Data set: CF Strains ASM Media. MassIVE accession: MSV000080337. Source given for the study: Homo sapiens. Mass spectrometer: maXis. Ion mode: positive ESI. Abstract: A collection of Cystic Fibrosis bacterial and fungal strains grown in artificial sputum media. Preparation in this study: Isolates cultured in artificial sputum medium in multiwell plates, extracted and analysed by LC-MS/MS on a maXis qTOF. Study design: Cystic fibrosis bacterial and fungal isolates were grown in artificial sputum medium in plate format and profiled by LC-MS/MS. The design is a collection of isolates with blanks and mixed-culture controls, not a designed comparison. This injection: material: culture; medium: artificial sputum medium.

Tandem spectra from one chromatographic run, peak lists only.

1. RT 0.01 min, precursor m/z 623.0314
    ProductMz Abundance [%]
      125.992             9
      289.942            10
      291.939             9
      309.954             9
      331.952            11
      333.947             9
      393.969            27
      395.967             9
      413.978            23
      415.973            17
      416.954             8
      455.988            20
      457.981            12
      475.991            32
      477.989            46
      478.057             9
      478.989            18
      540.006            89
      541.010            11
      542.008            10
      558.019            41
      623.032           100

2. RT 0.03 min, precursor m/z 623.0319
    ProductMz Abundance [%]
      125.992             9
      269.940            13
      270.982             8
      289.946            11
      309.947            13
      331.951            17
      336.944            11
      351.960            19
      371.969             8
      393.975            32
      413.975            19
      415.971            17
      416.982            10
      455.984            39
      456.982            11
      457.981            13
      475.992            39
      477.988            45
      540.007            91
      541.009            20
      558.015            56
      623.031           100

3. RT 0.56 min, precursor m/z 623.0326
    ProductMz Abundance [%]
      185.949             5
      247.936             8
      250.909             6
      267.940             5
      287.958             5
      331.952            15
      393.972            14
      394.988             7
      395.963             5
      413.977            10
      415.971            14
      433.993             5
      435.973             5
      455.993            11
      457.985             9
      475.994            12
      477.991            30
      540.007            64
      541.011            17
      558.017            30
      559.015             5
      623.031           100

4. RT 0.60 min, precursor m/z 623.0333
    ProductMz Abundance [%]
      125.989             9
      147.953             8
      269.930             7
      289.946             9
      311.950             8
      373.963            11
      393.971            14
      411.972             7
      413.982            18
      415.973            16
      431.988             7
      455.987            16
      457.988            16
      475.996            17
      477.988            42
      478.987             6
      540.005           100
      540.070             8
      541.004            18
      558.016            30
      559.024             7
      623.033            99

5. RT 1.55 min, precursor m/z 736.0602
    ProductMz Abundance [%]
      115.044            17
      284.933            11
      336.889             9
      360.807            11
      426.943            11
      458.810             7
      488.238             7
      495.942             8
      506.824             9
      510.833             7
      529.026             9
      538.791             8
      544.755             9
      558.904            12
      573.814             7
      580.888             7
      610.849             7
      622.791             8
      644.010           100
      645.010            22
      646.018            11
      648.211             8

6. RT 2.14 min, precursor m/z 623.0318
    ProductMz Abundance [%]
      103.001            10
      245.934            11
      289.940            11
      291.941            14
      292.921             9
      311.998            10
      331.955            16
      333.945             9
      334.934             8
      370.949            10
      393.971            21
      394.973            10
      413.978            24
      415.977            14
      455.990            35
      457.979            15
      475.992            33
      477.990            37
      540.006           100
      541.010            21
      558.017            29
      623.033           100

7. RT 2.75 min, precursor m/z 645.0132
    ProductMz Abundance [%]
      157.050            75
      173.066            91
      251.108            66
      343.079            63
      382.168            89
      397.200            66
      452.031            62
      470.292            65
      472.290           100
      497.816            85
      499.280            75
      500.187            63
      507.079            82
      512.807            94
      532.259            69
      537.993            83
      545.414            95
      556.997            98
      583.829            68
      639.641            71
      643.231            83
      645.018            94

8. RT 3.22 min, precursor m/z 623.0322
    ProductMz Abundance [%]
      289.943            11
      291.940            14
      309.955             6
      311.947             7
      331.954            15
      351.959             9
      353.956             8
      360.135             7
      366.139             6
      373.963             8
      393.968            28
      395.972            10
      413.980            10
      415.975            20
      455.988            11
      475.993            21
      477.991            23
      540.008            70
      541.013            21
      558.014            48
      559.018             6
      623.033           100

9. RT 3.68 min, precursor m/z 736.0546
    ProductMz Abundance [%]
      115.035            16
      115.094             8
      159.087            10
      222.143             7
      223.053             7
      244.130             9
      298.197            10
      372.131             8
      377.021             9
      415.204            10
      428.209             9
      464.238             8
      505.067             7
      506.878             7
      546.687             8
      556.932             7
      563.443            11
      581.300             9
      634.383             7
      644.011           100
      648.621             9
      666.436             8

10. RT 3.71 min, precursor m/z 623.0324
    ProductMz Abundance [%]
       86.093            13
      248.988             9
      287.947             9
      289.949            12
      320.123             9
      329.956             8
      351.960            15
      391.974            16
      393.969            23
      395.965             8
      399.029             8
      413.979             9
      415.971            24
      455.985            19
      456.988            11
      457.986            11
      475.995            18
      477.991            46
      540.008            88
      541.013            12
      558.021            48
      623.032           100

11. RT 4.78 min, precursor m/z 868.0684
    ProductMz Abundance [%]
      209.157             9
      247.048           100
      247.086            16
      248.048             7
      248.086            11
      249.109             9
      251.165            10
      269.035            10
      269.136            10
      359.125             8
      361.196             7
      413.056             8
      432.167             7
      440.851             8
      644.013            82
      681.012             7
      729.744             8
      735.178             9
      742.814             7
      755.103             8
      778.086             9
      844.111             9

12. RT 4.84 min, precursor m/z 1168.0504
    ProductMz Abundance [%]
      247.048           100
      248.047            13
      249.043             8
      269.094             8
      270.024            10
      293.131             7
      307.143             7
      379.165             7
      381.135            10
      438.125             9
      471.116             7
      479.175             7
      651.033            10
      911.178             8
      912.757             8
      917.694             7
      943.975            16
      945.018             9
      982.087             7
     1021.096             9
     1027.770            10
     1165.758             7

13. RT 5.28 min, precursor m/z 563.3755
    ProductMz Abundance [%]
      157.025            11
      159.045            14
      250.170            10
      250.800            11
      281.835            13
      291.036            10
      301.174            14
      304.148            15
      305.102            11
      322.881            15
      334.129            13
      352.929            11
      358.963            10
      371.886            12
      375.872            10
      377.056            11
      392.949            10
      448.270            11
      475.068            11
      480.957            14
      500.961            17
      563.375           100

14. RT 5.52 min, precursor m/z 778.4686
    ProductMz Abundance [%]
      149.024            20
      151.013            23
      260.163           100
      260.197            19
      261.166            13
      263.153            17
      274.106            12
      335.937            15
      340.907            18
      367.216            13
      407.046            18
      447.146            12
      499.312            15
      506.189            14
      519.337            15
      541.235            13
      549.302            13
      557.016            13
      558.885            13
      570.952            12
      644.018            16
      686.871            13

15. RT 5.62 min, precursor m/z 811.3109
    ProductMz Abundance [%]
      174.907             7
      181.954             6
      184.100             6
      225.259             5
      248.062             5
      302.905             6
      348.128             5
      353.000             6
      409.163            23
      410.203             5
      425.060             8
      425.137           100
      425.222             7
      426.145            27
      427.138            17
      428.892             5
      429.135             5
      443.204             5
      537.095             7
      586.792             5
      594.764             6
      602.282             7

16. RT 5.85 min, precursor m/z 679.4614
    ProductMz Abundance [%]
       60.941            14
       98.971            10
      131.002            10
      154.999            10
      172.982            10
      226.936            10
      270.050             8
      302.040             8
      362.111             8
      362.349            10
      409.158            16
      410.164            10
      434.758             9
      447.706             9
      468.656            10
      479.036             8
      496.774             9
      513.032            10
      588.955            10
      591.003             8
      677.251             8
      679.460           100

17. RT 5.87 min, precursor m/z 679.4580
    ProductMz Abundance [%]
       91.974             7
      229.973             7
      234.175             6
      307.840             7
      377.036             7
      398.167             8
      409.161             7
      409.319             7
      413.148             7
      418.889             7
      429.180            10
      438.188             8
      453.918             7
      469.215             6
      487.347             8
      504.080             8
      543.035             8
      573.005             6
      585.015             6
      622.030             7
      673.608             7
      679.460           100

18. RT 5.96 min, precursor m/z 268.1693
    ProductMz Abundance [%]
      105.034            18
      115.056            16
      120.042            16
      125.142            18
      131.080            15
      132.043            15
      145.049            15
      154.064            23
      159.067            47
      167.073            16
      172.076            32
      183.064            54
      184.072            44
      185.077            23
      196.071            34
      197.080            19
      198.089            40
      204.108            15
      210.090           100
      212.104            24
      224.110            16
      268.167            26

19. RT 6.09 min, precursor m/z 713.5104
    ProductMz Abundance [%]
      119.086             3
      280.262             6
      282.278            26
      283.281             8
      297.285            10
      299.305           100
      300.307            25
      437.194            11
      438.202             8

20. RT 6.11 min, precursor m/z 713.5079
    ProductMz Abundance [%]
       89.107             4
      102.071             4
      119.080             3
      169.971             4
      204.213             4
      221.081             3
      243.022             5
      275.282             4
      282.278            37
      283.017             4
      283.286             6
      297.316             4
      298.681             4
      299.307           100
      300.308            22
      301.311             7
      308.940             4
      430.701             3
      437.239             3
      438.190             5
      453.156             4
      698.049             3

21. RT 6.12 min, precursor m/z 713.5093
    ProductMz Abundance [%]
       82.070             5
      112.988             4
      117.090             6
      151.004             4
      175.133             8
      233.799             4
      250.255             5
      280.258             7
      281.268             4
      282.280            23
      282.352             5
      283.285            10
      284.688             5
      297.286             7
      299.307           100
      300.307            26
      302.317             4
      399.154             4
      415.236             4
      437.191             9
      438.194             6
      575.506             5

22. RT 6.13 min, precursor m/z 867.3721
    ProductMz Abundance [%]
      181.123            14
      246.992            13
      316.919            14
      399.124            14
      437.202            26
      439.192            12
      449.727            11
      452.218            15
      453.165           100
      454.168            23
      455.153            21
      456.174            16
      458.193            12
      604.518            14
      605.551            13
      608.807            14
      625.170            13
      644.002            14
      656.961            11
      696.307            15
      705.479            12
      713.050            13

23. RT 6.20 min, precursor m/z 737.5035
    ProductMz Abundance [%]
      135.028            11
      151.009            12
      176.131            14
      242.035            12
      258.147            11
      274.939            14
      283.285            10
      292.214            10
      294.184            10
      320.091            14
      321.184            11
      323.309            21
      353.272            11
      391.382            10
      437.189           100
      437.261            13
      438.195            36
      447.803            11
      466.876            11
      644.011            18
      644.084            13
      737.500            63

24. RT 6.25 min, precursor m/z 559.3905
    ProductMz Abundance [%]
      103.033            10
      172.040             7
      172.071             8
      239.060             7
      241.049            10
      245.140             8
      270.186            36
      270.240            10
      272.202           100
      273.204            31
      273.251             7
      274.207             9
      287.931             8
      288.195            42
      289.200            26
      291.202             8
      292.164             9
      292.193             7
      292.969            10
      397.149             9
      461.023             8
      517.920             7

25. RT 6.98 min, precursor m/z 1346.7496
    ProductMz Abundance [%]
      319.230            10
      393.268             9
      531.251             8
      574.048             9
      581.358             9
      621.433             8
      673.378            15
      674.357             7
      675.380             9
      690.313             6
      695.357           100
      695.459             9
      696.365            35
      697.356            12
      697.400             9
      718.634             6
      720.863             7
      753.317            12
      765.516             6
      793.330            11
      819.601             9
     1062.050            10

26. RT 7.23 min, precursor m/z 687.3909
    ProductMz Abundance [%]
      116.077            13
      164.088            11
      211.135            11
      233.107            10
      290.249            11
      311.251            10
      315.106            24
      321.244            11
      343.216            23
      371.171            11
      385.248            11
      395.277            41
      396.282            14
      397.270            10
      457.151            11
      503.248            14
      503.366            11
      517.264            16
      541.341            21
      549.481            22
      684.428            10
      687.386           100

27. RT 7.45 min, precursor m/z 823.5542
    ProductMz Abundance [%]
      357.193             3
      381.259             7
      382.271             3
      493.651             3
      527.319           100
      527.418             4
      528.323            42
      528.388             4
      528.425             3
      529.328            13

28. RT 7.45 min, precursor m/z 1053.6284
    ProductMz Abundance [%]
      104.107             5
      194.076             5
      265.253             5
      309.699             6
      365.162             5
      379.171             9
      379.236             6
      380.180             8
      425.987             4
      527.316             8
      528.294             5
      544.280             5
      545.296             6
      546.295             6
      546.355            11
      547.367             6
      549.300           100
      549.356             5
      550.304            57
      551.307            11
      554.302             4
     1049.688             4

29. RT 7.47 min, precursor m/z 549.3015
    ProductMz Abundance [%]
       50.065             5
      101.059             7
      123.043             6
      132.046             7
      133.096             5
      149.016            12
      196.791             5
      233.109            16
      234.124             9
      250.117             7
      261.148             6
      290.259             7
      305.148             5
      331.109             6
      342.877             6
      357.029             7
      377.220             6
      379.169           100
      380.045             5
      380.169            25
      402.267             6
      549.298             9

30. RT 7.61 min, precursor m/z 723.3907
    ProductMz Abundance [%]
       97.098            16
      129.098            14
      184.072            27
      233.110            15
      267.271            20
      341.153            14
      419.126            15
      430.652            15
      496.274            16
      504.514            15
      525.226           100
      526.229            36
      553.190            18
      553.261            45
      554.269            17
      578.517            27
      580.537            21
      600.459            15
      649.346            16
      666.478            20
      719.492            15
      723.388            35

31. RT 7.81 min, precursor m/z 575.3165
    ProductMz Abundance [%]
      104.992            23
      133.067             7
      133.083             7
      150.094             6
      169.101             5
      175.146             6
      200.892             6
      233.113            11
      245.991             6
      275.121             6
      282.272             6
      291.192             5
      301.153             5
      316.095             5
      320.187             7
      379.169           100
      380.171            18
      382.203             6
      391.331             6
      415.374             5
      526.250             5
      575.315            13

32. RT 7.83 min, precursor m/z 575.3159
    ProductMz Abundance [%]
       86.095             6
      104.993            13
      105.994             6
      116.989             7
      125.057             7
      168.837             6
      169.054             8
      187.152             7
      205.120             7
      205.935             7
      233.113            18
      275.130             6
      297.059             6
      302.172             6
      311.187             6
      321.237             7
      324.960             8
      379.170           100
      380.176            32
      381.176            11
      448.130             7
      573.472             7

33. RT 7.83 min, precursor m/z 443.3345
    ProductMz Abundance [%]
       93.058            11
      102.089            10
      111.059             7
      217.161             6
      253.179             7
      277.049             7
      283.266            16
      284.263             8
      286.183             7
      290.168             8
      298.348             8
      299.107             9
      340.314            13
      341.193             8
      341.327            14
      343.072             7
      351.261             8
      384.339             8
      402.894             7
      428.143             7
      441.406             7
      443.335           100

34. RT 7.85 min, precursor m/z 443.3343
    ProductMz Abundance [%]
       83.085            10
      102.097             7
      107.048             8
      109.102             9
      121.110             6
      123.038             6
      158.103             7
      171.100             8
      180.103            10
      204.978             8
      213.094             7
      265.198             8
      283.255             7
      297.055             7
      300.316             9
      340.225             7
      340.321             9
      341.320            14
      355.304             8
      399.247             6
      400.233            10
      443.335           100

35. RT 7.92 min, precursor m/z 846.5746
    ProductMz Abundance [%]
       87.045            17
      128.153            13
      133.092            13
      138.901            13
      141.159            15
      142.946            13
      170.858            13
      184.071            40
      189.961            15
      199.036            13
      203.124            13
      321.276            15
      377.265           100
      378.270            47
      380.154            14
      397.363            14
      401.284            13
      447.020            13
      452.881            16
      490.327            14
      661.610            19
      846.578            16

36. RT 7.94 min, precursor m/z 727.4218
    ProductMz Abundance [%]
      137.131             8
      149.061             9
      239.157            17
      315.100            12
      321.244            10
      334.805             9
      375.286            11
      377.266            92
      378.265            13
      435.309            23
      435.396            10
      436.384             9
      454.943             9
      542.483            12
      581.370            20
      608.449             9
      609.346             9
      666.487            13
      667.483             9
      685.424             9
      707.502            10
      727.423           100

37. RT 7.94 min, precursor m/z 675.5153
    ProductMz Abundance [%]
      175.135             6
      256.804             9
      294.996             6
      306.210             8
      319.166             7
      321.133             8
      321.239           100
      322.243            19
      345.244             7
      377.040             7
      377.266            38
      377.313             9
      377.654             8
      378.268            18
      379.174            14
      379.274             7
      381.216             8
      381.254             8
      407.282             8
      577.515             7
      601.506             6
      605.412             7

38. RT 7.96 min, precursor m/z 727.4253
    ProductMz Abundance [%]
       87.112            13
      137.131            16
      164.919            12
      182.157            12
      184.074            39
      198.154            19
      308.001            12
      315.107            42
      322.271            14
      377.267            66
      401.260            12
      425.367            12
      435.308            33
      531.277            24
      531.365            12
      542.491            16
      544.468            12
      576.325            12
      666.492            16
      724.604            17
      725.559            17
      727.422           100

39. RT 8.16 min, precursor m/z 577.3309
    ProductMz Abundance [%]
      123.040             6
      129.104             6
      149.021            10
      150.018             5
      150.079             7
      168.081             8
      169.096             5
      175.109             7
      233.111            16
      261.141             6
      263.156             5
      275.117             7
      283.127             6
      296.138             6
      379.171           100
      380.173            26
      380.231             5
      381.176             8
      407.204            33
      408.206            11
      575.403             8
      577.330             7

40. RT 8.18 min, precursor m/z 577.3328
    ProductMz Abundance [%]
      104.991            29
      125.100             6
      149.020             7
      171.048             6
      211.206             7
      233.110             9
      257.218             7
      261.145             6
      265.263             5
      269.172             6
      307.673             6
      307.712             6
      310.178             6
      335.158             6
      379.172           100
      380.172            20
      381.171            10
      407.198            38
      408.211             7
      514.344             6
      542.549             6
      571.764             5

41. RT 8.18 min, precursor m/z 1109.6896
    ProductMz Abundance [%]
      268.944            10
      311.258            17
      403.269             7
      519.269             8
      555.352            12
      569.238            10
      571.330             9
      577.331           100
      577.429            10
      578.335            49
      579.339            14
      581.317            17
      581.357             9
      585.473             8
      590.317             8
      636.343            10
      637.321            10
      666.472            16
      698.495            11
      836.665             9
      841.254             8
      976.694             9

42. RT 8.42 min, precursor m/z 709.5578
    ProductMz Abundance [%]
      353.266            88
      354.270            26
      355.274             8
      379.282           100
      380.286            20
      381.294             5

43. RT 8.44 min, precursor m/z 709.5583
    ProductMz Abundance [%]
      351.249             3
      353.267           100
      354.270            17
      355.272             4
      379.281            87
      380.285            26
      381.293             7

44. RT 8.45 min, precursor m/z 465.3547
    ProductMz Abundance [%]
      102.089            18
      136.928            11
      176.031            10
      185.161            14
      195.093            12
      209.154            15
      227.073            10
      229.127            10
      239.145            14
      243.168            14
      311.296            49
      328.320            34
      337.130            10
      353.231            20
      367.288            10
      368.354            81
      368.402            11
      369.354            11
      375.255            10
      412.418            20
      463.375            11
      465.353           100

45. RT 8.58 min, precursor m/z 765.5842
    ProductMz Abundance [%]
      101.069             4
      109.096             4
      184.073            17
      185.078             5
      211.131             6
      213.036             4
      254.842             4
      260.172             5
      294.096             5
      310.308             5
      380.292             4
      409.291           100
      409.358             4
      410.296            27
      428.254             5
      482.331             5
      581.286             4
      602.516             4
      605.540             4
      626.513             4
      627.528             6
      628.546             5

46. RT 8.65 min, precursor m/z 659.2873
    ProductMz Abundance [%]
       96.039             9
      107.085            16
      123.120            15
      177.156            10
      254.242            10
      264.274            15
      283.171            10
      285.185            12
      286.196            11
      301.139             9
      327.146            10
      337.035            13
      386.872            10
      391.170            12
      457.189            10
      495.259            14
      551.354            10
      581.218            11
      639.294            10
      640.350            10
      655.631            12
      659.286           100

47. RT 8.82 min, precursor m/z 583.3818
    ProductMz Abundance [%]
       97.064            14
       98.983            13
      118.969            13
      140.077            14
      165.126            14
      173.025            23
      175.083            16
      239.164            17
      240.155            13
      252.266            20
      260.055            15
      264.269            14
      280.292            14
      283.266            18
      305.137            13
      385.221            41
      386.259            14
      397.362            20
      410.358            13
      437.324            75
      564.364            13
      583.381           100

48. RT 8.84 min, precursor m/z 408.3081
    ProductMz Abundance [%]
       81.054            21
       94.022            21
      121.086            19
      124.998            20
      133.972            20
      136.070            24
      143.003            23
      144.093            32
      152.066            21
      178.116            20
      182.081            63
      183.084            38
      184.073           100
      192.131            21
      195.094            48
      205.021            24
      248.184            21
      250.176            52
      252.250            25
      264.266            44
      275.998            19
      322.242            27

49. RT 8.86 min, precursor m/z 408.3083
    ProductMz Abundance [%]
       82.065            19
       86.096            20
       93.068            18
       95.085            31
       97.084            20
      125.001            43
      136.071            18
      139.070            21
      150.083            22
      152.115            20
      166.085            20
      182.080            45
      183.089            24
      184.071           100
      194.120            20
      218.188            22
      228.880            21
      236.155            18
      237.139            19
      250.179            56
      252.158            23
      280.205            19

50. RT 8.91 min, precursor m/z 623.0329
    ProductMz Abundance [%]
       99.993             7
      171.139             8
      184.969             8
      202.111             8
      264.270            24
      269.939            14
      293.939             7
      331.957            13
      334.935             7
      344.074             7
      354.940             8
      373.967             8
      413.983            13
      415.970            10
      455.988             9
      475.992            13
      477.992            31
      540.003            82
      541.009            13
      558.019            35
      559.022            13
      623.032           100

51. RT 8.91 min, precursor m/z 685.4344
    ProductMz Abundance [%]
       96.088             9
      101.870             9
      119.084            10
      165.159             9
      256.193            10
      258.821             9
      280.278             9
      281.024            11
      301.208             9
      312.753             9
      313.265             9
      339.288            10
      369.219             9
      424.769            10
      432.448             9
      445.311            10
      497.267             9
      549.485            13
      550.491             9
      575.330             9
      664.462            10
      685.436           100

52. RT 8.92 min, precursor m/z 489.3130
    ProductMz Abundance [%]
      119.088            12
      120.939             8
      139.074             9
      153.127             7
      175.091             7
      193.158             7
      196.139             8
      211.082             8
      236.124             8
      279.125             7
      314.969             8
      323.098             9
      363.180             8
      389.214             7
      411.248             8
      429.283            12
      431.280            11
      436.293            17
      445.341             9
      447.340             8
      464.358             7
      489.312           100

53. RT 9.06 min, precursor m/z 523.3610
    ProductMz Abundance [%]
      103.047            10
      141.128            10
      151.074            12
      211.093            33
      217.056            11
      227.124            10
      242.280            19
      247.133            10
      257.241            20
      261.055            11
      267.116            16
      268.133            12
      268.299            14
      277.284            11
      313.276            39
      314.276            10
      352.215            10
      419.370            13
      486.334            10
      520.394            11
      521.347            16
      523.360           100

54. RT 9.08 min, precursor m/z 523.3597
    ProductMz Abundance [%]
      101.055            13
      133.106            17
      202.954            13
      203.101            14
      209.075            17
      210.193            16
      211.094            47
      242.281            17
      244.291            12
      252.073            15
      260.057            15
      264.267            21
      265.140            13
      303.174            14
      303.268            14
      313.273            27
      315.279            17
      346.309            12
      381.298            13
      394.077            13
      481.284            13
      523.362           100

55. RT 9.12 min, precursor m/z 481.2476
    ProductMz Abundance [%]
      109.104             9
      151.067            13
      157.102            10
      160.996            12
      193.124            14
      221.157             9
      251.083             9
      275.081            11
      276.084            11
      311.303            13
      368.325            10
      369.123            10
      399.215            10
      417.325            12
      423.025            12
      425.196            23
      426.191            11
      438.321             9
      441.294            23
      442.309            17
      479.388             9
      481.250           100

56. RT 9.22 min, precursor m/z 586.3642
    ProductMz Abundance [%]
       84.911            12
       87.042            11
       94.887            12
      127.120            11
      128.070           100
      177.122            10
      185.077            11
      215.950            14
      225.119            10
      251.130            11
      253.103            14
      263.169            11
      283.281            13
      288.194            11
      309.321            15
      311.300            10
      375.251            10
      377.299            13
      433.242            15
      515.376            11
      547.221            10
      568.423            10

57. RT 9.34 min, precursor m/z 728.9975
    ProductMz Abundance [%]
       99.043            16
      157.105            16
      166.092            16
      176.136            14
      183.884            15
      184.073           100
      185.074            14
      186.124            36
      205.123            15
      234.172            16
      273.185            16
      292.186            15
      447.171            13
      591.536            52
      685.432            54
      686.434            24
      687.434            26
      689.441            18
      706.588            13
      725.539            17
      727.467            25
      729.005            33

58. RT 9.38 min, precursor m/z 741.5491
    ProductMz Abundance [%]
       95.083            10
      120.969            15
      184.072            32
      194.996            10
      301.236            10
      310.304            11
      367.319            10
      369.364            11
      511.408            10
      558.486            16
      559.490            20
      574.519            10
      577.520            10
      599.497            14
      600.496            11
      603.541           100
      604.538            46
      605.552            21
      682.478            14
      683.482            17
      697.471            10
      741.541            16

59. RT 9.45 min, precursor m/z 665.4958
    ProductMz Abundance [%]
      110.110            12
      117.086            15
      151.143            12
      197.137            12
      252.269            12
      264.268            72
      314.276            12
      322.253            17
      353.233            22
      401.299            14
      409.264            28
      433.813            12
      439.202            16
      494.062            12
      495.262            15
      524.468            17
      551.331            27
      607.402            16
      608.393            18
      646.639            13
      663.469            26
      665.495           100

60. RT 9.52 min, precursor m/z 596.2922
    ProductMz Abundance [%]
       55.987            12
      102.087            15
      105.034            12
      131.066            14
      148.935            15
      184.199            12
      205.106            12
      271.116            12
      300.267            19
      310.310            26
      311.309            21
      312.326            17
      327.337            20
      374.293            13
      441.225            12
      443.237            13
      464.285            12
      560.385            14
      578.419            13
      593.404            18
      594.471            16
      596.293           100

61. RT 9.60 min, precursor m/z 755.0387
    ProductMz Abundance [%]
       87.040            12
      101.098            14
      117.089            36
      118.099            15
      175.132            20
      184.072           100
      186.128            15
      215.149            30
      233.175            38
      244.168            22
      291.225            16
      292.215            14
      302.210            18
      353.261            19
      373.029            13
      389.360            13
      407.298            16
      438.313            12
      457.381            13
      574.498            13
      698.473            13
      752.505            15

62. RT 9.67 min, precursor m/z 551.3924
    ProductMz Abundance [%]
       84.937            20
      166.088            22
      174.148            19
      184.894            20
      213.161            20
      259.163            21
      264.044            23
      264.269           100
      265.273            38
      280.258            22
      281.104            22
      283.288            33
      284.291            21
      289.224            20
      298.098            25
      299.293            20
      323.167            20
      371.108            22
      403.385            20
      534.519            37
      549.391            26
      551.386            80

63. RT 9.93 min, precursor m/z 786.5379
    ProductMz Abundance [%]
      117.091            27
      145.084            11
      157.101            21
      157.122            12
      159.097            11
      175.132            31
      184.072           100
      185.078            11
      185.121            10
      186.121            33
      215.141            11
      233.170            12
      244.167            23
      303.209            10
      389.273            10
      446.357            17
      509.392            12
      643.536            11
      675.633            10
      783.569            13
      784.584            11
      786.547            24
